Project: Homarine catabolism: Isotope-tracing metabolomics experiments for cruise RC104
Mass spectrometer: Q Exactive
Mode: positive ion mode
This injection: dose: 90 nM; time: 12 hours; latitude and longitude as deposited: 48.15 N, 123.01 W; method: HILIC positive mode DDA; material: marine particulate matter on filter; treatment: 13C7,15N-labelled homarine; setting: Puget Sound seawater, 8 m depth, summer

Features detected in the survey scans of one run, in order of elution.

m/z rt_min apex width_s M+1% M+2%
181.0308 19.36 3.2e4 43 - -
125.0710 19.36 1.7e4 25 - -
212.9384 19.36 6.8e3 15 - -
223.9867 19.38 7.2e3 57 - -
290.9756 19.38 6.7e3 32 - -
255.9416 19.41 1.1e4 45 - -
252.1441 19.41 6.8e3 46 - -
201.1346 19.43 1.5e4 40 - -
129.1136 19.43 1.2e4 32 - -
96.0530 19.43 1.0e4 96 - -
197.1009 19.45 1.5e4 40 - -
101.0795 19.45 7.3e3 165 - -
132.9660 19.45 6.9e3 43 - -
158.0925 19.48 7.9e3 31 - -
142.9964 19.48 7.5e3 15 - -
109.1015 19.48 6.8e3 33 - -
130.0976 19.50 4.5e4 33 - -
176.1160 19.50 1.5e4 28 - -
238.1149 19.50 7.5e3 29 - -
232.1144 19.52 7.0e3 50 - -
125.0710 19.55 1.4e4 8 - -
167.0678 19.55 7.7e3 15 - -
127.0980 19.57 5.4e4 38 - -
184.0374 19.57 8.1e3 29 - -
215.1456 19.57 7.5e3 28 - -
267.9763 19.57 7.4e3 56 - -
143.0302 19.57 6.7e3 21 - -
244.1907 19.57 6.7e3 13 - -
157.1448 19.59 7.1e3 23 - -
176.1223 19.62 4.4e4 36 - -
254.0924 19.62 1.1e4 41 - -
219.1088 19.64 1.1e4 32 - -
318.8427 19.64 7.4e3 22 - -
146.0368 19.64 7.2e3 50 - -
138.9873 19.64 6.9e3 45 - -
112.0872 19.66 1.2e4 42 - -
305.9357 19.66 1.1e4 218 - -
183.0281 19.66 1.0e4 26 - -
308.8858 19.66 9.3e3 123 - -
303.9287 19.66 8.7e3 113 - -
268.1542 19.66 7.3e3 25 - -
167.0128 19.66 7.2e3 63 - -
333.0555 19.68 1.2e4 196 - -
450.9070 19.68 8.4e3 101 - -
88.0891 19.68 8.3e3 12 - -
83.0152 19.68 6.6e3 20 - -
171.1379 19.71 7.1e3 14 - -
142.9480 19.73 7.1e3 45 - -
320.9108 19.76 8.3e3 52 - -
102.0666 19.76 7.1e3 35 - -
167.0678 19.76 7.1e3 67 - -
137.9803 19.78 8.2e3 18 - -
335.9069 19.78 7.1e3 21 - -
315.9207 19.80 7.5e3 16 - -
88.0891 19.83 8.1e3 40 - -
101.1078 19.83 7.6e3 56 - -
229.1991 19.83 7.0e3 70 - -
181.0307 19.85 2.9e4 13 - -
392.2873 19.85 8.5e3 82 - -
290.2688 19.85 8.5e3 19 - -
103.0507 19.87 1.1e4 128 - -
422.8946 19.87 6.9e3 49 - -
234.9177 19.90 7.3e3 18 - -
300.9044 19.90 7.3e3 22 - -
226.1589 19.90 6.9e3 50 - -
521.3583 19.92 7.4e3 95 - -
273.9396 19.92 7.2e3 43 - -
83.0152 19.92 7.2e3 24 - -
222.1124 19.92 6.8e3 47 - -
110.0604 19.92 6.6e3 33 - -
178.1227 19.98 9.3e3 95 - -
492.3238 19.98 7.1e3 12 - -
162.1277 20.01 7.0e3 43 - -
73.0403 20.03 6.9e3 23 - -
136.9463 20.06 9.1e3 60 - -
151.0965 20.06 6.9e3 35 - -
361.8933 20.08 1.1e4 29 - -
188.9234 20.08 8.4e3 57 - -
211.9519 20.10 2.9e4 76 - -
325.9603 20.10 1.0e4 143 - -
73.0784 20.10 9.1e3 36 - -
91.0547 20.13 1.2e4 356 - -
90.1112 20.15 1.0e4 126 - -
183.0283 20.15 9.8e3 35 - -
181.1627 20.15 8.5e3 39 - -
208.1908 20.15 7.1e3 22 - -
315.9208 20.15 7.0e3 25 - -
106.9719 20.17 8.1e3 93 - -
292.9081 20.17 7.8e3 157 - -
318.8427 20.19 7.2e3 24 - -
304.9017 20.19 7.2e3 38 - -
100.0510 20.22 9.4e3 116 - -
102.0666 20.22 8.3e3 58 - -
229.0722 20.22 6.8e3 12 - -
219.9893 20.24 1.1e4 286 - -
267.9764 20.26 7.6e3 56 - -
230.0844 20.26 7.2e3 34 - -
125.0710 20.29 1.5e4 46 - -
175.9523 20.29 7.6e3 89 - -
77.0393 20.31 1.1e4 35 - -
335.9069 20.34 7.3e3 29 - -
178.1227 20.36 8.7e3 53 - -
142.9963 20.36 7.0e3 40 - -
243.2067 20.38 8.1e3 17 - -
436.3419 20.38 7.5e3 28 - -
215.9492 20.41 6.8e3 14 - -
88.0891 20.43 9.7e3 18 - -
94.5471 20.45 1.1e4 26 - -
156.9455 20.45 8.0e3 14 - -
221.9204 20.45 7.9e3 71 - -
90.0555 20.55 7.2e3 21 - -
285.2000 20.55 6.7e3 26 - -
396.0930 20.57 1.2e4 21 - -
153.0506 20.57 1.0e4 142 - -
123.0490 20.57 9.5e3 57 - -
184.0373 20.57 7.7e3 62 - -
375.9254 20.57 7.4e3 22 - -
125.0710 20.59 1.5e4 14 - -
132.9660 20.59 7.6e3 18 - -
183.0283 20.59 6.7e3 7 - -
149.1173 20.59 6.6e3 44 - -
212.9859 20.61 5.9e4 194 - -
281.9707 20.61 6.7e3 28 - -
492.3237 20.61 6.7e3 21 - -
219.9828 20.64 2.0e4 303 - -
197.0169 20.66 3.5e4 355 - -
114.5586 20.66 9.6e3 32 - -
163.0753 20.66 9.1e3 59 - -
243.2067 20.66 6.6e3 19 - -
281.9452 20.66 6.6e3 59 - -
99.0921 20.71 7.3e3 82 - -
226.1801 20.73 9.3e3 195 - -
83.0152 20.73 8.4e3 57 - -
254.9194 20.73 7.4e3 74 - -
128.1071 20.73 7.2e3 31 - -
125.0710 20.75 1.4e4 11 - -
112.0873 20.75 7.1e3 87 - -
158.9861 20.78 7.4e3 22 - -
335.9070 20.78 7.1e3 25 - -
136.9463 20.80 7.4e3 41 - -
361.8932 20.80 7.3e3 32 - -
409.8805 20.82 8.3e3 93 - -
319.9299 20.82 7.4e3 53 - -
277.9237 20.85 1.6e4 389 - -
252.1441 20.85 7.1e3 24 - -
203.0066 20.85 7.0e3 34 - -
358.2010 20.87 9.1e3 121 - -
152.1281 20.87 8.5e3 57 - -
202.9181 20.90 1.4e4 36 - -
450.9070 20.90 8.6e3 42 - -
166.0711 20.94 8.4e3 20 - -
183.0278 20.94 7.9e3 27 - -
177.0546 20.97 1.6e4 418 - -
219.9299 20.97 1.3e4 25 - -
234.1152 20.99 7.4e3 13 - -
83.0861 21.01 7.3e3 55 - -
422.8945 21.01 7.2e3 21 - -
181.0308 21.03 2.9e4 58 - -
88.0890 21.03 8.1e3 14 - -
156.9454 21.03 6.7e3 37 - -
232.1144 21.08 8.0e3 41 - -
228.9511 21.08 7.1e3 27 - -
146.0812 21.08 6.7e3 15 - -
139.0285 21.10 6.9e3 45 - -
151.0965 21.13 7.6e3 31 - -
170.0964 21.13 7.3e3 81 - -
208.1908 21.13 7.1e3 39 - -
290.9755 21.15 8.4e3 45 - -
188.9234 21.15 7.1e3 52 - -
181.0308 21.17 2.5e4 6 - -
335.9068 21.17 8.0e3 62 - -
72.0853 21.17 7.0e3 70 - -
167.0678 21.17 6.9e3 37 - -
340.2674 21.20 2.6e4 466 - -
145.1084 21.20 1.9e4 101 - -
223.0965 21.20 1.7e4 136 - -
188.9416 21.22 1.1e4 266 - -
183.0281 21.25 9.5e3 83 - -
99.0921 21.25 7.1e3 25 - -
181.0307 21.27 2.7e4 17 - -
88.0892 21.30 8.4e3 18 - -
124.0970 21.30 8.1e3 111 - -
102.0666 21.30 7.9e3 18 - -
146.0368 21.30 7.7e3 80 - -
178.1226 21.32 6.9e3 33 - -
375.9254 21.32 6.6e3 14 - -
181.1627 21.34 1.1e4 25 - -
384.4027 21.34 8.1e3 23 - -
87.0559 21.34 7.6e3 82 - -
244.1906 21.34 6.9e3 24 - -
189.9700 21.39 8.1e3 96 - -
165.0640 21.39 8.0e3 29 - -
179.0638 21.39 7.2e3 24 - -
361.8933 21.39 7.2e3 48 - -
264.9336 21.39 6.9e3 49 - -
125.0710 21.41 1.8e4 55 - -
226.0531 21.41 6.8e3 12 - -
181.9388 21.43 1.3e4 36 - -
337.9400 21.43 6.6e3 31 - -
320.9108 21.48 7.1e3 20 - -
